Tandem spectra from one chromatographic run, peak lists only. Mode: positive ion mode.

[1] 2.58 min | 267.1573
|peak_mz|intensity|
|---|---|
|267.155|100|
|249.145|37|
|148.085|19|
|183.061|19|
|165.054|18|
|131.092|18|
|192.059|17|
|96.046|17|
|230.133|16|
|204.072|16|
|125.099|16|
|190.127|15|
|177.113|15|
|175.065|15|
|194.051|15|
|181.128|14|
|209.115|14|
|245.089|14|
|205.156|14|
|240.089|14|
|162.067|13|
|249.035|13|
|251.032|13|
|254.807|13|
|83.047|13|
|143.110|13|
|191.107|13|
|201.076|13|
|213.123|13|
|214.098|13|
|237.107|13|
|257.069|13|
|189.128|13|
|209.078|13|
|222.098|13|
|225.104|13|

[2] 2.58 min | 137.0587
|peak_mz|intensity|
|---|---|
|137.060|100|
|128.015|15|
|97.992|12|
|123.039|11|
|120.091|10|
|135.118|9|
|91.052|6|

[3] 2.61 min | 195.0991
|peak_mz|intensity|
|---|---|
|195.097|100|
|168.053|61|
|127.072|57|
|153.948|52|
|131.054|51|
|151.043|50|
|177.053|49|
|173.085|48|
|179.108|47|
|149.135|47|
|108.961|46|
|134.100|46|
|144.959|45|
|143.051|45|
|91.052|43|
|109.960|43|
|135.118|43|
|163.048|43|
|132.034|42|
|118.037|40|
|180.112|40|
|107.048|39|
|149.062|39|
|166.085|39|
|161.119|38|
|189.002|38|
|133.087|37|
|162.059|37|
|164.080|37|
|179.126|37|
|165.049|36|
|167.065|36|
|176.930|36|
|125.059|35|
|163.065|35|
|171.978|35|

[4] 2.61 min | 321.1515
|peak_mz|intensity|
|---|---|
|321.151|100|
|303.141|61|
|319.149|23|
|220.082|20|
|260.092|18|
|223.009|17|
|175.108|16|
|180.032|16|
|149.098|16|
|167.068|15|
|161.061|15|
|221.110|15|
|229.049|15|
|274.918|15|
|114.090|15|
|206.113|15|
|142.047|14|
|168.069|14|
|223.089|14|
|188.050|14|
|197.065|14|
|123.044|14|
|249.108|14|
|319.126|13|
|281.093|13|
|303.027|13|
|189.046|13|
|261.100|13|
|286.169|13|
|319.091|13|
|199.065|12|
|223.130|12|
|185.047|12|
|213.096|12|
|298.843|12|
|178.058|12|

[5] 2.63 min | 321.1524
|peak_mz|intensity|
|---|---|
|321.154|100|
|303.141|67|
|319.141|32|
|277.091|19|
|163.040|19|
|181.089|18|
|163.106|16|
|161.051|16|
|165.049|15|
|199.992|15|
|229.094|15|
|127.074|15|
|169.050|15|
|275.083|15|
|295.102|15|
|207.091|15|
|162.021|14|
|253.068|14|
|112.084|14|
|303.086|14|
|304.146|14|
|266.210|14|
|225.113|13|
|234.095|13|
|166.044|13|
|319.279|13|
|255.153|13|
|176.066|12|
|188.113|12|
|261.068|12|
|286.997|12|
|227.160|12|
|261.119|12|
|171.116|11|
|179.065|11|
|249.032|11|

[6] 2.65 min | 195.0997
|peak_mz|intensity|
|---|---|
|195.098|100|
|151.041|29|
|107.087|20|
|150.094|20|
|110.041|19|
|149.100|18|
|121.061|18|
|153.946|17|
|155.090|17|
|145.038|17|
|171.064|16|
|108.040|16|
|109.964|16|
|169.052|15|
|113.935|15|
|141.087|15|
|142.977|14|
|125.061|14|
|130.059|14|
|163.038|13|
|133.089|13|
|177.097|13|
|82.025|12|
|175.964|12|
|176.967|12|
|105.062|11|
|168.007|11|
|175.116|11|
|177.129|11|
|132.005|10|
|174.117|9|
|105.965|9|

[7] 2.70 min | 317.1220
|peak_mz|intensity|
|---|---|
|197.083|100|
|149.057|85|
|281.102|83|
|240.104|69|
|160.059|61|
|227.026|55|
|167.070|55|
|109.065|53|
|193.088|53|
|241.038|53|
|157.121|52|
|167.034|51|
|171.098|51|
|152.050|49|
|163.043|49|
|238.097|48|
|227.094|48|
|281.136|48|
|219.139|47|
|306.028|47|
|194.054|46|
|210.042|46|
|177.168|45|
|136.071|44|
|231.084|44|
|299.113|44|
|97.024|43|
|203.025|43|
|185.077|42|
|195.066|42|
|315.127|42|
|108.054|41|
|213.035|41|
|264.154|41|
|299.198|41|
|142.092|41|

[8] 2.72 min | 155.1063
|peak_mz|intensity|
|---|---|
|155.104|100|
|127.077|43|
|96.092|36|
|145.026|35|
|127.041|33|
|95.058|33|
|99.046|30|
|145.065|29|
|149.983|28|
|79.054|27|
|109.102|26|
|137.098|26|
|109.063|26|
|120.048|26|
|132.041|25|
|139.042|25|
|140.040|24|
|83.087|22|
|119.089|22|
|109.030|21|
|153.054|19|
|125.052|17|
|81.030|10|
|132.057|9|
|152.072|9|
|94.040|7|

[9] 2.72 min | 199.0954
|peak_mz|intensity|
|---|---|
|183.141|100|
|155.068|81|
|123.081|71|
|181.085|70|
|95.049|68|
|199.094|65|
|95.082|64|
|181.126|64|
|197.134|64|
|122.111|62|
|159.986|61|
|156.074|59|
|97.065|58|
|141.089|58|
|180.136|58|
|182.130|57|
|176.973|56|
|105.068|55|
|165.090|55|
|101.080|52|
|125.095|52|
|128.943|51|
|181.048|50|
|162.042|48|
|164.083|48|
|182.062|48|
|179.059|47|
|147.081|45|
|154.084|45|
|111.050|44|
|127.077|44|
|163.035|44|
|106.061|43|
|143.053|43|
|180.070|43|
|172.064|42|

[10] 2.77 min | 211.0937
|peak_mz|intensity|
|---|---|
|167.070|100|
|211.092|88|
|141.056|44|
|167.108|44|
|195.066|43|
|97.022|42|
|166.986|39|
|171.035|38|
|140.028|37|
|169.049|37|
|134.105|36|
|151.039|36|
|179.044|35|
|171.082|34|
|199.093|33|
|125.987|33|
|89.056|32|
|119.087|31|
|167.039|31|
|175.154|31|
|167.976|30|
|175.071|30|
|121.060|29|
|153.062|29|
|165.044|29|
|155.065|29|
|163.037|29|
|165.131|29|
|193.055|29|
|133.103|28|
|168.043|28|
|192.040|28|
|135.074|27|
|137.137|27|
|125.061|26|
|195.085|26|

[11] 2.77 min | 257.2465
|peak_mz|intensity|
|---|---|
|257.250|100|
|143.072|63|
|185.106|53|
|241.106|46|
|185.085|45|
|117.057|44|
|133.101|43|
|183.097|43|
|97.071|40|
|201.126|40|
|213.096|40|
|197.081|38|
|169.088|36|
|176.151|36|
|165.090|35|
|95.087|34|
|139.077|34|
|193.050|34|
|83.084|34|
|223.127|34|
|240.157|34|
|153.091|33|
|190.097|33|
|239.124|33|
|241.078|33|
|120.089|32|
|135.081|32|
|239.055|32|
|125.061|32|
|171.059|32|
|178.090|32|
|128.157|30|
|179.068|30|
|203.102|30|
|233.074|30|
|197.039|29|

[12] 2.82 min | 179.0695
|peak_mz|intensity|
|---|---|
|179.069|100|
|109.071|36|
|105.072|35|
|169.037|34|
|143.067|34|
|160.078|34|
|133.048|32|
|93.069|32|
|148.049|31|
|161.061|31|
|163.032|31|
|145.050|30|
|154.064|30|
|167.070|29|
|133.066|29|
|137.080|29|
|162.004|27|
|157.993|26|
|119.047|25|
|117.076|24|
|95.045|24|
|111.078|23|
|162.059|23|
|163.131|23|
|147.042|21|
|151.039|20|
|168.071|20|
|161.091|19|
|134.024|17|
|153.054|13|
|141.957|11|

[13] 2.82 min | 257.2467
|peak_mz|intensity|
|---|---|
|257.246|100|
|185.082|96|
|175.076|91|
|111.078|65|
|159.117|53|
|197.074|49|
|167.111|45|
|241.142|42|
|201.109|39|
|183.106|38|
|245.151|38|
|179.182|37|
|97.101|37|
|179.104|36|
|112.079|34|
|143.072|34|
|182.057|34|
|203.144|34|
|85.048|33|
|213.067|33|
|220.138|33|
|188.047|32|
|125.110|32|
|123.121|31|
|128.080|31|
|202.049|31|
|208.053|31|
|212.038|31|
|231.136|31|
|101.058|30|
|109.100|30|
|126.097|30|
|183.059|30|
|193.149|30|
|201.188|29|
|223.127|29|

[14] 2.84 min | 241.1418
|peak_mz|intensity|
|---|---|
|241.141|100|
|223.135|28|
|218.014|25|
|195.135|22|
|181.130|21|
|97.065|20|
|119.119|20|
|99.048|19|
|99.081|18|
|233.107|17|
|143.108|17|
|215.066|17|
|220.011|17|
|223.775|17|
|200.087|17|
|201.073|17|
|151.007|16|
|135.085|15|
|223.093|15|
|225.145|15|
|98.976|15|
|169.083|15|
|165.087|14|
|219.016|14|
|177.128|14|
|187.040|14|
|222.110|14|
|232.067|14|
|180.043|13|
|183.063|13|
|222.148|13|
|213.017|13|
|238.136|13|
|203.017|12|
|222.083|12|
|145.099|12|

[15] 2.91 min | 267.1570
|peak_mz|intensity|
|---|---|
|267.156|100|
|249.148|30|
|250.116|18|
|211.095|14|
|249.112|14|
|253.089|14|
|231.136|14|
|195.088|13|
|145.108|12|
|154.067|12|
|233.153|12|
|238.186|12|
|204.049|12|
|225.062|12|
|231.100|12|
|113.963|11|
|220.120|11|
|228.048|11|
|240.132|11|
|161.067|10|
|224.097|10|
|251.127|10|
|179.108|10|
|137.019|10|
|198.026|10|
|208.110|10|
|245.049|10|
|252.057|10|
|99.042|10|
|135.081|10|
|185.082|10|
|226.137|10|
|255.086|10|
|233.080|9|
|114.101|9|
|189.128|9|

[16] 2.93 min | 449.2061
|peak_mz|intensity|
|---|---|
|166.054|100|
|336.153|74|
|284.161|68|
|185.074|37|
|171.081|36|
|137.060|34|
|251.122|32|
|256.163|32|
|277.100|31|
|285.162|30|
|209.115|29|
|431.159|27|
|265.101|26|
|279.137|24|
|221.080|23|
|265.143|23|
|267.156|23|
|253.163|23|
|447.229|23|
|224.117|22|
|176.111|22|
|250.044|21|
|263.159|21|
|143.113|21|
|164.049|21|
|242.996|20|
|278.098|20|
|168.887|20|
|431.217|20|
|153.074|19|
|205.133|19|
|181.133|19|
|257.180|19|
|268.078|19|
|319.151|19|
|313.061|19|

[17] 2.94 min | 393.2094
|peak_mz|intensity|
|---|---|
|393.210|100|
|209.080|13|
|251.128|8|
|197.083|8|
|211.093|7|
|250.074|7|
|137.060|6|
|264.145|6|
|254.097|6|
|196.128|6|
|307.142|6|
|105.113|5|
|149.026|5|
|215.065|5|
|391.188|5|
|123.044|5|
|173.135|5|
|214.104|5|
|231.096|5|
|296.100|5|
|315.151|5|
|152.101|5|
|181.090|5|
|230.097|5|
|191.066|5|
|330.106|5|
|133.099|5|
|185.087|5|
|219.057|5|
|180.075|5|
|204.096|5|
|86.097|5|
|114.096|5|
|150.027|5|
|363.130|5|
|167.068|4|

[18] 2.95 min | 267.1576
|peak_mz|intensity|
|---|---|
|267.156|100|
|249.108|27|
|167.104|15|
|149.091|15|
|183.075|15|
|99.046|14|
|209.118|13|
|83.087|12|
|183.094|10|
|233.089|10|
|249.149|10|
|207.145|9|
|147.008|9|
|137.061|9|
|161.059|9|
|202.049|9|
|208.102|8|
|126.101|8|
|151.072|8|
|161.102|8|
|208.070|8|
|209.081|8|
|223.056|8|
|259.109|8|
|151.149|8|
|204.135|8|
|225.151|8|
|265.128|8|
|129.072|7|
|155.090|7|
|203.057|7|
|231.128|7|
|251.127|7|
|252.107|7|
|169.101|7|
|227.092|7|

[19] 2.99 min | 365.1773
|peak_mz|intensity|
|---|---|
|365.179|100|
|347.164|52|
|363.163|45|
|234.124|34|
|185.082|23|
|187.136|20|
|183.094|18|
|127.077|17|
|313.105|15|
|151.040|14|
|199.113|14|
|183.067|13|
|292.135|13|
|167.072|13|
|125.061|13|
|133.083|13|
|256.030|12|
|269.079|12|
|184.107|12|
|209.082|12|
|279.100|12|
|363.663|12|
|153.057|12|
|199.071|12|
|304.128|12|
|106.071|12|
|221.080|11|
|137.056|11|
|189.071|11|
|197.076|11|
|203.074|11|
|205.101|11|
|123.081|11|
|165.082|11|
|289.116|11|
|290.117|11|

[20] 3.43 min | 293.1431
|peak_mz|intensity|
|---|---|
|293.144|100|
|233.068|42|
|152.060|38|
|136.060|37|
|165.149|34|
|227.101|34|
|167.109|26|
|251.089|25|
|177.127|24|
|257.162|24|
|151.034|23|
|264.135|23|
|107.050|23|
|136.088|23|
|193.083|23|
|275.196|23|
|110.062|23|
|238.106|23|
|271.131|23|
|149.064|22|
|170.945|22|
|133.084|22|
|163.045|22|
|165.128|22|
|181.125|22|
|233.047|22|
|276.123|22|
|154.047|21|
|248.161|21|
|269.043|21|
|109.063|21|
|209.116|21|
|222.122|21|
|224.118|21|
|166.085|20|
|193.117|20|

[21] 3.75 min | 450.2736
|peak_mz|intensity|
|---|---|
|133.086|100|
|267.156|65|
|89.059|61|
|199.129|58|
|155.098|57|
|177.113|47|
|265.163|32|
|221.140|30|
|267.118|27|
|80.053|19|
|124.079|19|
|131.071|18|
|102.068|17|
|185.118|16|
|287.091|16|
|164.103|15|
|200.125|15|
|175.099|15|
|263.126|15|
|268.161|14|
|348.167|14|
|433.257|14|
|277.149|13|
|179.071|13|
|168.103|13|
|181.093|13|
|191.103|13|
|271.142|12|
|372.696|12|
|111.071|12|
|183.149|12|
|207.016|12|
|269.169|12|
|146.092|11|
|233.099|11|
|285.127|11|

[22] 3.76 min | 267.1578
|peak_mz|intensity|
|---|---|
|267.156|100|
|181.084|14|
|249.148|13|
|249.113|13|
|145.103|12|
|105.035|11|
|112.087|10|
|177.088|10|
|127.074|10|
|163.114|9|
|231.134|8|
|99.045|8|
|248.161|8|
|189.128|8|
|207.139|8|
|167.102|8|
|137.054|8|
|175.098|7|
|143.106|7|
|202.160|7|
|191.109|7|
|221.080|7|
|250.154|7|
|129.056|7|
|201.104|7|
|127.115|7|
|95.049|7|
|161.138|7|
|171.105|6|
|209.115|6|
|205.116|6|
|206.089|6|
|142.047|6|
|160.121|6|
|131.086|6|
|140.047|6|

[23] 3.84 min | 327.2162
|peak_mz|intensity|
|---|---|
|125.094|100|
|291.194|83|
|97.065|60|
|93.071|58|
|275.198|58|
|123.080|56|
|127.079|55|
|193.089|53|
|143.105|52|
|163.108|52|
|209.154|50|
|153.091|49|
|165.089|49|
|247.130|48|
|155.106|47|
|107.087|46|
|293.180|44|
|161.096|44|
|251.170|43|
|147.119|42|
|151.074|42|
|211.172|41|
|165.126|41|
|309.212|39|
|183.103|38|
|267.118|37|
|151.113|37|
|189.127|37|
|310.240|37|
|99.046|36|
|267.158|36|
|293.139|35|
|311.195|34|
|248.177|34|
|285.285|34|
|121.061|33|

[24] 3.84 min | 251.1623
|peak_mz|intensity|
|---|---|
|251.162|100|
|105.067|15|
|161.099|14|
|107.087|13|
|95.086|12|
|145.104|12|
|227.008|11|
|233.121|11|
|233.161|11|
|215.139|9|
|189.068|8|
|209.153|8|
|90.055|8|
|175.116|8|
|95.012|7|
|151.100|7|
|164.139|7|
|189.128|7|
|233.082|7|
|117.037|7|
|173.083|7|
|202.109|7|
|217.125|7|
|234.162|7|
|235.174|7|
|117.090|7|
|169.127|7|
|109.063|7|
|128.076|7|
|127.074|7|
|221.119|7|
|147.119|7|
|180.094|6|
|181.109|6|
|199.067|6|
|211.083|6|

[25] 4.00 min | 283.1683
|peak_mz|intensity|
|---|---|
|107.049|100|
|283.166|67|
|189.127|42|
|108.052|13|
|127.075|10|
|99.042|8|
|169.086|8|
|133.063|8|
|155.103|8|
|222.116|7|
|266.176|7|
|199.099|7|
|225.142|6|
|99.083|6|
|117.117|6|
|253.090|6|
|181.146|6|
|207.141|6|
|106.065|5|
|197.121|5|
|147.080|5|
|171.127|5|
|201.112|5|
|238.186|5|
|190.133|5|
|163.137|5|
|241.054|5|
|121.100|5|
|207.107|5|
|143.072|5|
|177.163|5|
|192.098|5|
|161.100|5|
|208.110|5|
|264.160|5|
|219.144|5|

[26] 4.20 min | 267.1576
|peak_mz|intensity|
|---|---|
|267.157|100|
|249.144|17|
|109.099|12|
|251.166|12|
|171.113|11|
|249.184|11|
|248.171|8|
|163.119|8|
|197.120|8|
|213.026|8|
|109.070|8|
|143.110|8|
|125.036|8|
|175.063|7|
|181.085|7|
|107.083|7|
|205.092|7|
|218.087|7|
|234.144|7|
|123.077|7|
|124.080|7|
|153.130|7|
|183.111|7|
|211.164|7|
|256.106|7|
|135.081|7|
|188.118|7|
|233.163|7|
|251.126|7|
|125.056|6|
|133.103|6|
|183.081|6|
|265.143|6|
|99.042|6|
|135.115|6|
|193.086|6|

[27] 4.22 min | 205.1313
|peak_mz|intensity|
|---|---|
|205.131|100|
|175.089|23|
|184.093|21|
|178.122|19|
|193.099|16|
|114.092|14|
|121.087|14|
|163.119|13|
|160.054|12|
|196.128|12|
|172.093|11|
|85.103|11|
|93.073|11|
|202.109|11|
|194.098|10|
|194.079|10|
|109.104|10|
|190.103|9|
|150.110|9|
|139.981|9|
|196.036|9|
|173.015|8|
|166.083|8|
|184.034|8|
|149.096|8|
|192.046|8|
|145.122|8|
|147.113|8|
|145.077|7|
|164.047|7|
|129.072|7|
|136.053|7|
|126.099|7|
|185.082|7|
|202.038|6|
|190.067|6|

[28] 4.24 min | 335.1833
|peak_mz|intensity|
|---|---|
|335.183|100|
|317.177|6|
|89.062|6|
|213.099|5|
|333.166|5|
|169.083|4|
|195.123|4|
|333.201|4|
|277.176|4|
|149.098|3|
|169.125|3|
|177.084|3|
|181.048|3|
|157.112|3|
|261.174|3|
|281.117|3|
|175.112|3|
|247.170|3|
|231.142|3|
|96.054|3|
|159.104|3|
|182.079|3|
|151.100|3|
|273.125|3|
|105.038|3|
|123.080|3|
|137.024|3|
|215.144|3|
|222.190|3|
|109.098|3|
|171.028|3|
|121.067|3|
|121.104|3|
|230.131|3|
|319.113|3|
|230.191|2|

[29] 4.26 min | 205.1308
|peak_mz|intensity|
|---|---|
|205.132|100|
|187.149|13|
|96.089|12|
|194.100|11|
|141.091|11|
|130.088|10|
|143.049|10|
|178.114|10|
|121.100|10|
|95.051|9|
|195.094|9|
|185.082|9|
|188.099|9|
|186.084|9|
|147.042|8|
|161.134|8|
|149.060|8|
|123.117|8|
|184.094|8|
|144.059|8|
|151.991|7|
|146.063|7|
|196.092|7|
|187.078|7|
|193.101|7|
|146.036|6|
|184.069|6|
|160.081|6|
|179.071|6|
|167.037|6|
|193.056|5|
|191.022|4|
|192.104|3|
|202.112|3|

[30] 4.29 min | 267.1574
|peak_mz|intensity|
|---|---|
|267.157|100|
|249.142|12|
|165.123|10|
|109.939|9|
|226.140|9|
|180.091|9|
|233.090|9|
|152.109|9|
|139.122|9|
|107.087|8|
|107.046|8|
|250.146|8|
|255.099|8|
|249.224|8|
|223.125|8|
|137.099|8|
|149.098|8|
|246.117|8|
|179.145|7|
|181.128|7|
|97.061|7|
|127.075|7|
|127.117|7|
|193.105|7|
|224.180|7|
|251.133|7|
|97.101|7|
|135.118|7|
|147.117|7|
|123.044|7|
|169.076|7|
|171.107|7|
|206.159|7|
|191.107|6|
|99.079|6|
|205.153|6|

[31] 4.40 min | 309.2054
|peak_mz|intensity|
|---|---|
|309.202|100|
|293.214|58|
|307.189|40|
|291.202|35|
|223.131|34|
|95.046|32|
|121.063|28|
|218.163|28|
|125.094|26|
|165.121|26|
|147.117|25|
|153.089|25|
|154.124|25|
|209.151|25|
|177.093|24|
|133.102|24|
|227.166|24|
|275.202|23|
|231.171|22|
|216.250|21|
|165.088|21|
|155.102|20|
|215.138|20|
|290.177|20|
|162.949|20|
|273.193|19|
|117.073|19|
|139.117|19|
|123.042|19|
|201.132|18|
|238.152|18|
|193.158|18|
|210.154|18|
|85.069|17|
|163.078|17|
|169.099|17|

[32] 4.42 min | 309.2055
|peak_mz|intensity|
|---|---|
|309.203|100|
|125.095|41|
|291.197|40|
|307.191|39|
|275.202|35|
|293.211|33|
|111.080|29|
|107.088|28|
|205.119|27|
|97.064|26|
|143.103|25|
|135.119|24|
|165.089|24|
|249.145|23|
|109.062|23|
|274.193|22|
|147.078|22|
|273.189|21|
|151.110|21|
|223.129|21|
|290.208|20|
|251.202|19|
|211.169|18|
|127.113|18|
|197.132|17|
|211.131|17|
|292.218|17|
|185.126|17|
|105.071|16|
|145.031|16|
|117.069|15|
|133.100|15|
|207.134|15|
|267.164|15|
|113.060|15|
|126.066|15|

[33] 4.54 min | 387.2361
|peak_mz|intensity|
|---|---|
|387.237|100|
|385.267|33|
|97.101|26|
|349.236|25|
|171.103|24|
|351.211|24|
|111.083|21|
|125.094|20|
|189.112|18|
|293.205|16|
|227.125|14|
|371.209|14|
|369.234|13|
|285.191|13|
|181.053|12|
|205.160|12|
|369.239|12|
|385.210|12|
|385.282|12|
|151.078|12|
|174.976|11|
|235.101|11|
|308.226|11|
|368.235|11|
|385.714|10|
|385.223|10|
|129.070|10|
|137.066|10|
|283.101|10|
|285.131|9|
|95.048|9|
|139.075|9|
|241.208|9|
|277.098|9|
|108.089|9|
|195.119|9|

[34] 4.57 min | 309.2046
|peak_mz|intensity|
|---|---|
|309.202|100|
|293.209|35|
|307.143|26|
|121.102|24|
|99.044|22|
|291.191|22|
|151.114|21|
|155.107|20|
|248.163|20|
|233.153|18|
|275.200|17|
|87.086|17|
|151.093|17|
|95.088|15|
|258.134|15|
|93.074|14|
|138.103|14|
|147.122|14|
|223.113|14|
|155.032|14|
|135.078|13|
|140.115|13|
|239.076|13|
|177.090|13|
|307.246|13|
|207.141|13|
|257.185|13|
|85.064|13|
|107.087|13|
|175.113|12|
|177.123|12|
|293.178|12|
|99.081|12|
|107.044|12|
|215.141|12|
|222.110|12|

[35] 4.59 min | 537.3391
|peak_mz|intensity|
|---|---|
|537.338|100|
|535.324|87|
|177.052|11|
|167.106|10|
|125.097|10|
|127.072|8|
|433.261|8|
|107.087|8|
|127.110|8|
|163.106|8|
|519.322|7|
|221.077|7|
|207.138|6|
|247.132|6|
|267.155|6|
|182.105|6|
|505.366|6|
|193.114|6|
|501.318|6|
|307.154|5|
|535.182|5|
|228.123|5|
|393.133|5|
|419.234|5|
|133.062|5|
|489.191|5|
|517.312|5|
|225.146|5|
|503.341|5|
|165.100|5|
|204.066|5|
|298.182|5|
|533.658|5|
|349.163|5|
|360.198|5|
|398.123|5|

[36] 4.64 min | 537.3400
|peak_mz|intensity|
|---|---|
|537.339|100|
|535.321|80|
|267.160|16|
|519.325|13|
|153.089|12|
|534.299|12|
|139.077|10|
|503.328|9|
|89.060|8|
|161.103|8|
|421.245|7|
|143.106|7|
|227.157|7|
|335.186|7|
|379.213|7|
|155.105|7|
|177.053|7|
|477.288|7|
|435.264|7|
|521.333|7|
|307.182|6|
|279.158|6|
|435.230|6|
|485.324|6|
|223.132|6|
|83.049|5|
|111.080|5|
|319.156|5|
|387.258|5|
|123.123|5|
|163.111|5|
|181.085|5|
|279.203|5|
|121.069|5|
|478.300|5|
|99.046|5|

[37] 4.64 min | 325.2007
|peak_mz|intensity|
|---|---|
|307.190|100|
|289.181|88|
|309.205|83|
|325.196|79|
|223.129|67|
|109.098|62|
|125.097|60|
|323.188|60|
|253.201|56|
|179.107|54|
|189.132|52|
|175.110|48|
|297.155|47|
|170.061|44|
|205.128|44|
|195.100|44|
|147.047|43|
|260.163|42|
|222.078|42|
|234.129|41|
|250.299|41|
|139.112|40|
|209.118|40|
|221.119|40|
|239.150|39|
|165.065|38|
|308.261|38|
|224.034|37|
|151.112|37|
|161.104|37|
|279.157|37|
|209.151|36|
|283.268|36|
|153.094|35|
|181.122|35|
|261.192|35|

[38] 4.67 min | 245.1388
|peak_mz|intensity|
|---|---|
|245.138|100|
|227.129|44|
|226.122|37|
|205.132|30|
|125.097|26|
|121.100|25|
|172.098|25|
|171.106|25|
|142.989|21|
|187.130|20|
|233.086|20|
|157.144|20|
|200.037|20|
|200.152|19|
|165.070|18|
|156.119|18|
|101.058|18|
|209.117|17|
|107.086|16|
|97.100|16|
|161.099|16|
|165.134|16|
|184.077|16|
|163.149|15|
|153.089|15|
|192.090|15|
|209.153|15|
|90.979|15|
|175.150|15|
|177.126|15|
|186.109|15|
|215.100|15|
|143.106|14|
|139.077|14|
|135.078|14|
|179.135|14|

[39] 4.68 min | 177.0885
|peak_mz|intensity|
|---|---|
|177.090|100|
|166.060|25|
|91.056|24|
|167.078|24|
|117.931|20|
|137.066|19|
|86.100|18|
|159.098|16|
|138.099|16|
|119.061|15|
|158.103|15|
|136.085|14|
|150.085|13|
|159.122|12|

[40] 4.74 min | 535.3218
|peak_mz|intensity|
|---|---|
|535.323|100|
|533.307|26|
|177.054|26|
|379.206|14|
|221.138|12|
|519.330|10|
|293.175|9|
|211.089|8|
|195.141|8|
|184.072|8|
|143.105|8|
|499.308|8|
|139.076|7|
|193.118|7|
|139.110|7|
|227.132|7|
|307.107|7|
|175.071|7|
|357.213|7|
|319.150|7|
|363.212|6|
|415.248|6|
|419.202|6|
|447.274|6|
|201.166|6|
|205.070|6|
|267.156|6|
|468.249|6|
|139.042|6|
|160.094|6|
|240.122|6|
|335.186|6|
|177.113|6|
|420.243|6|
|423.213|6|
|461.247|6|

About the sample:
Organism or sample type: Homo sapiens
Instrument: maXis
Material: house wall surface swab
Title: Amazon urbanization skin and environmental samples
